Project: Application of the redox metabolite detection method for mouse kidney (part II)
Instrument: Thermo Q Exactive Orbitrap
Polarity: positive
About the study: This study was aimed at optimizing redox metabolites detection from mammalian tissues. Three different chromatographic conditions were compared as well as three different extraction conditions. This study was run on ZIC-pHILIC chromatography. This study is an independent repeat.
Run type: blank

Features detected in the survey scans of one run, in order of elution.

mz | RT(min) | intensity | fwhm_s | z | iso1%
114.111 | 19.60 | 2.5e4 | 12 | - | -
185.165 | 19.63 | 4.1e4 | 33 | - | -
220.178 | 19.63 | 3.0e4 | 9 | - | -
107.086 | 19.63 | 2.9e4 | 19 | - | -
177.164 | 19.63 | 2.8e4 | 12 | - | -
160.133 | 19.63 | 2.6e4 | 13 | - | -
125.107 | 19.65 | 6.6e4 | 13 | - | -
297.925 | 19.65 | 4.0e4 | 55 | - | -
280.983 | 19.65 | 3.0e4 | 34 | - | -
145.133 | 19.65 | 2.9e4 | 6 | - | -
456.816 | 19.65 | 2.8e4 | 16 | - | -
477.199 | 19.68 | 4.2e4 | 111 | - | -
294.931 | 19.68 | 3.7e4 | 51 | - | -
156.974 | 19.68 | 3.3e4 | 31 | - | -
127.087 | 19.68 | 2.8e4 | 10 | - | -
233.211 | 19.68 | 2.7e4 | 19 | - | -
216.160 | 19.70 | 3.3e4 | 34 | - | -
297.948 | 19.70 | 3.0e4 | 21 | - | -
554.815 | 19.73 | 3.8e4 | 60 | - | -
124.039 | 19.73 | 3.8e4 | 39 | - | -
236.149 | 19.73 | 3.2e4 | 27 | - | -
551.218 | 19.73 | 3.1e4 | 22 | - | -
385.061 | 19.75 | 4.1e4 | 138 | - | -
690.796 | 19.75 | 4.0e4 | 99 | - | -
393.906 | 19.75 | 2.5e4 | 34 | - | -
225.148 | 19.78 | 4.5e4 | 73 | - | -
118.123 | 19.78 | 3.5e4 | 52 | - | -
352.909 | 19.78 | 3.4e4 | 30 | - | -
237.185 | 19.78 | 3.4e4 | 12 | - | -
254.175 | 19.78 | 3.4e4 | 12 | - | -
144.102 | 19.78 | 3.3e4 | 36 | - | -
419.893 | 19.78 | 3.1e4 | 27 | - | -
431.891 | 19.78 | 2.8e4 | 10 | - | -
471.884 | 19.80 | 7.0e4 | 217 | - | -
494.850 | 19.80 | 4.6e4 | 102 | - | -
205.143 | 19.80 | 3.4e4 | 51 | - | -
128.082 | 19.80 | 3.3e4 | 58 | - | -
278.928 | 19.80 | 2.8e4 | 16 | - | -
195.088 | 19.83 | 5.1e4 | 58 | - | -
312.900 | 19.83 | 4.2e4 | 57 | - | -
220.182 | 19.83 | 3.8e4 | 33 | - | -
156.077 | 19.83 | 3.6e4 | 39 | - | -
202.069 | 19.83 | 3.5e4 | 27 | - | -
355.875 | 19.83 | 3.3e4 | 13 | - | -
203.993 | 19.85 | 3.6e4 | 69 | - | -
277.179 | 19.85 | 3.4e4 | 19 | - | -
236.897 | 19.85 | 3.1e4 | 13 | - | -
143.070 | 19.85 | 3.1e4 | 18 | - | -
136.076 | 19.88 | 2.7e4 | 15 | - | -
379.874 | 19.90 | 3.6e4 | 37 | - | -
154.948 | 19.90 | 3.5e4 | 21 | - | -
212.149 | 19.90 | 3.1e4 | 19 | - | -
302.305 | 19.90 | 2.6e4 | 10 | - | -
327.078 | 19.95 | 3.0e4 | 7 | - | -
275.957 | 19.98 | 4.1e4 | 157 | - | -
206.139 | 20.00 | 3.3e4 | 36 | - | -
145.134 | 20.00 | 2.8e4 | 7 | - | -
222.112 | 20.00 | 2.7e4 | 15 | - | -
153.131 | 20.00 | 2.6e4 | 25 | - | -
160.133 | 20.00 | 2.5e4 | 9 | - | -
293.174 | 20.03 | 4.0e4 | 40 | - | -
183.174 | 20.03 | 3.2e4 | 33 | - | -
270.279 | 20.03 | 2.9e4 | 13 | - | -
294.206 | 20.03 | 2.7e4 | 12 | - | -
155.143 | 20.03 | 2.5e4 | 10 | - | -
232.154 | 20.05 | 3.0e4 | 18 | - | -
156.987 | 20.08 | 4.6e4 | 84 | - | -
300.201 | 20.08 | 3.5e4 | 33 | - | -
308.279 | 20.08 | 2.9e4 | 27 | - | -
419.915 | 20.08 | 2.8e4 | 9 | - | -
256.175 | 20.10 | 3.3e4 | 30 | - | -
122.096 | 20.10 | 3.0e4 | 21 | - | -
334.911 | 20.10 | 2.8e4 | 22 | - | -
184.133 | 20.10 | 2.8e4 | 10 | - | -
177.164 | 20.10 | 2.4e4 | 10 | - | -
461.359 | 20.15 | 3.3e4 | 9 | - | -
376.060 | 20.15 | 2.8e4 | 15 | - | -
133.086 | 20.15 | 2.6e4 | 18 | - | -
131.070 | 20.18 | 3.8e4 | 34 | - | -
203.143 | 20.18 | 2.9e4 | 25 | - | -
156.077 | 20.18 | 2.9e4 | 13 | - | -
200.951 | 20.18 | 2.6e4 | 12 | - | -
280.983 | 20.18 | 2.4e4 | 19 | - | -
327.078 | 20.20 | 2.8e4 | 12 | - | -
379.900 | 20.20 | 2.8e4 | 37 | - | -
156.990 | 20.23 | 3.8e4 | 36 | - | -
832.240 | 20.23 | 3.6e4 | 10 | - | -
183.174 | 20.23 | 3.5e4 | 9 | - | -
146.081 | 20.23 | 2.5e4 | 12 | - | -
250.201 | 20.25 | 3.4e4 | 42 | - | -
237.185 | 20.25 | 3.3e4 | 27 | - | -
456.816 | 20.25 | 2.9e4 | 24 | - | -
312.900 | 20.28 | 3.7e4 | 25 | - | -
229.216 | 20.28 | 3.7e4 | 31 | - | -
154.123 | 20.28 | 2.7e4 | 15 | - | -
340.268 | 20.28 | 2.7e4 | 24 | - | -
252.180 | 20.30 | 3.5e4 | 48 | - | -
201.160 | 20.30 | 3.1e4 | 18 | - | -
218.895 | 20.30 | 2.7e4 | 18 | - | -
222.112 | 20.30 | 2.4e4 | 12 | - | -
141.127 | 20.33 | 3.0e4 | 52 | - | -
254.175 | 20.33 | 3.0e4 | 16 | - | -
445.120 | 20.33 | 2.7e4 | 16 | - | -
220.199 | 20.33 | 2.6e4 | 13 | - | -
133.065 | 20.33 | 2.5e4 | 16 | - | -
185.165 | 20.35 | 3.4e4 | 33 | - | -
207.174 | 20.35 | 2.6e4 | 12 | - | -
246.170 | 20.38 | 3.4e4 | 30 | - | -
477.199 | 20.40 | 3.6e4 | 34 | - | -
206.139 | 20.40 | 3.1e4 | 10 | - | -
199.997 | 20.40 | 3.0e4 | 15 | - | -
317.149 | 20.40 | 2.8e4 | 12 | - | -
236.172 | 20.40 | 2.4e4 | 10 | - | -
98.984 | 20.43 | 1.0e5 | 16 | - | -
161.111 | 20.43 | 2.7e4 | 7 | - | -
390.868 | 20.43 | 2.6e4 | 15 | - | -
434.833 | 20.45 | 4.0e4 | 30 | - | -
419.893 | 20.45 | 4.0e4 | 24 | - | -
196.118 | 20.45 | 3.2e4 | 33 | - | -
144.175 | 20.45 | 3.2e4 | 18 | - | -
89.071 | 20.45 | 2.8e4 | 10 | - | -
118.123 | 20.45 | 2.5e4 | 7 | - | -
241.216 | 20.48 | 3.0e4 | 21 | - | -
128.082 | 20.48 | 2.9e4 | 18 | - | -
177.164 | 20.48 | 2.9e4 | 16 | - | -
306.300 | 20.48 | 2.7e4 | 15 | - | -
117.960 | 20.48 | 2.6e4 | 9 | - | -
227.128 | 20.48 | 2.4e4 | 13 | - | -
126.091 | 20.50 | 4.0e4 | 87 | - | -
322.879 | 20.50 | 3.1e4 | 9 | - | -
267.172 | 20.50 | 2.9e4 | 16 | - | -
184.133 | 20.50 | 2.6e4 | 19 | - | -
173.081 | 20.53 | 3.1e4 | 27 | - | -
194.147 | 20.53 | 3.1e4 | 9 | - | -
460.822 | 20.55 | 2.7e4 | 10 | - | -
612.818 | 20.60 | 2.6e4 | 9 | - | -
98.984 | 20.63 | 9.9e4 | 19 | - | -
236.149 | 20.63 | 2.8e4 | 27 | - | -
251.047 | 20.63 | 2.7e4 | 13 | - | -
195.088 | 20.65 | 3.8e4 | 30 | - | -
236.073 | 20.65 | 3.0e4 | 31 | - | -
205.143 | 20.68 | 2.8e4 | 16 | - | -
240.895 | 20.70 | 3.2e4 | 34 | - | -
624.236 | 20.70 | 3.0e4 | 10 | - | -
203.223 | 20.73 | 4.0e4 | 27 | - | -
317.149 | 20.73 | 3.7e4 | 10 | - | -
218.896 | 20.73 | 3.3e4 | 9 | - | -
255.232 | 20.75 | 4.5e4 | 10 | - | -
536.863 | 20.75 | 3.7e4 | 63 | - | -
276.941 | 20.75 | 3.5e4 | 61 | - | -
220.182 | 20.75 | 3.4e4 | 13 | - | -
302.869 | 20.75 | 2.8e4 | 12 | - | -
211.133 | 20.75 | 2.8e4 | 13 | - | -
358.889 | 20.75 | 2.8e4 | 24 | - | -
251.164 | 20.75 | 2.7e4 | 12 | - | -
242.175 | 20.75 | 2.7e4 | 9 | - | -
251.070 | 20.78 | 3.4e4 | 30 | - | -
154.948 | 20.78 | 3.1e4 | 15 | - | -
484.839 | 20.78 | 2.9e4 | 9 | - | -
213.148 | 20.80 | 3.8e4 | 69 | - | -
201.112 | 20.80 | 2.7e4 | 21 | - | -
83.086 | 20.80 | 2.5e4 | 21 | - | -
225.185 | 20.85 | 2.5e4 | 6 | - | -
